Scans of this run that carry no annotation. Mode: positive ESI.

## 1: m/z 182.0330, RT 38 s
strong (>30%): 117.990 136.001
medium (5-30%): 99.980 141.006 159.017
weak (<5%): 76.964 80.948 82.945

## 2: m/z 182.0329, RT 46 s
strong (>30%): 117.990 136.001
medium (5-30%): 99.980 141.006 159.017
weak (<5%): 76.964 94.975

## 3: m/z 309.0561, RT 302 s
strong (>30%): 181.047 241.069
medium (5-30%): 90.977 159.065 197.040
weak (<5%): 113.007 125.021 164.120 177.034 179.028 179.068 205.085 221.040 251.089 251.126

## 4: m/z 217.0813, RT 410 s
strong (>30%): 80.948 217.081
medium (5-30%): 90.977
weak (<5%): 142.030

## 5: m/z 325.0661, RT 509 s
strong (>30%): 267.061 325.066
medium (5-30%): 123.042 237.110
weak (<5%): 97.065 109.102 120.987 121.101 123.081 137.058 179.068 181.083 193.083 195.099 209.078 229.009 251.126 265.142

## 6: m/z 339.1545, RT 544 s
strong (>30%): 339.153
medium (5-30%): 77.969 121.062 123.042 137.057 209.079 265.104 266.126
weak (<5%): 100.111 123.081 125.021 163.073 168.157 177.089 193.084 223.095 235.130 239.014 251.125 282.084 283.094 289.729

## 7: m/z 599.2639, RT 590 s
strong (>30%): 142.939 311.127
medium (5-30%): 599.263
weak (<5%): 123.042 164.921 329.137

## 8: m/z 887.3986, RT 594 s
strong (>30%): 311.127 599.264
medium (5-30%): 142.939
weak (<5%): 96.093 123.042 137.176 137.997 164.921 185.064 200.864 329.136 368.417 715.230 887.398

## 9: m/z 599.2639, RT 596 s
strong (>30%): 142.939 311.126
medium (5-30%): 599.263
weak (<5%): 123.042 164.921

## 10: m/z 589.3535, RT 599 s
strong (>30%): 120.957 289.145
medium (5-30%): 123.042 137.057 181.084 197.078
weak (<5%): 97.065 101.059 115.075 121.063 138.967 195.099 211.095 219.174 237.110 237.975 239.090 251.126 253.105 311.144 466.680

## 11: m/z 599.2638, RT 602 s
strong (>30%): 142.939 311.126
medium (5-30%): 123.042 599.259
weak (<5%): 79.896 99.899 121.062 137.057 163.073 164.921 165.053 174.091 181.084 195.100 197.079 207.098 209.079 223.095 235.131 237.110 279.117 279.156 485.372

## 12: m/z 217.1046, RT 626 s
strong (>30%): 80.948 119.086 217.105
medium (5-30%): 90.977
weak (<5%): 91.054 210.968

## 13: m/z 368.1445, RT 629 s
strong (>30%): 149.024 368.144
medium (5-30%): 123.042 205.086 207.029 238.114 263.092 327.140
weak (<5%): 103.067 120.016 137.057 237.109 241.155 268.227 293.858

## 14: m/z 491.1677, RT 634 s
strong (>30%): 491.168
medium (5-30%): 82.945 90.977 123.042 218.920
weak (<5%): 97.065 104.107 123.081 144.053 146.949 158.964 193.083 223.095 226.952 268.277 319.188 319.224 337.353 355.154 397.924 403.319 431.315 481.717

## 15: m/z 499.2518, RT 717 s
strong (>30%): 90.977 123.042 137.057 158.964 226.952 237.110 499.249
medium (5-30%): 121.063 123.081 151.073 163.074 165.052 177.088 179.068 179.105 181.084 193.084 195.099 197.079 209.079 211.094 221.115 223.094 235.130 251.126 253.105 255.121 267.120 269.135 293.136 295.150 309.166 311.147 351.179 369.188 425.214

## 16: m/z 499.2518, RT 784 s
strong (>30%): 90.977 158.964 226.952
weak (<5%): 123.042 137.057 181.083 237.110 295.151 311.146 499.250

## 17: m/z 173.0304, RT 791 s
strong (>30%): 122.019 150.014
medium (5-30%): 99.003 132.004 149.940
weak (<5%): 80.993 90.903 97.008 104.009 131.930 145.035 173.030

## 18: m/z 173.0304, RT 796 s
strong (>30%): 122.019 150.014
medium (5-30%): 99.003 132.004 149.941
weak (<5%): 90.903 97.008 104.009 131.930 145.035 148.977 173.030

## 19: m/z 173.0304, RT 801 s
strong (>30%): 122.019 150.014
medium (5-30%): 99.003 132.004 149.941
weak (<5%): 90.903 97.008 104.008 131.930 145.035 148.977 149.981 167.951 173.030

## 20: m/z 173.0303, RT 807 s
strong (>30%): 122.019 150.014
medium (5-30%): 90.903 99.003 132.004 149.941
weak (<5%): 97.008 104.009 125.961 130.966 131.930 131.967 145.035 148.977 149.980 167.951 173.030

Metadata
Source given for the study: Coral
MS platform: Q Exactive
Data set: Coral Organelles
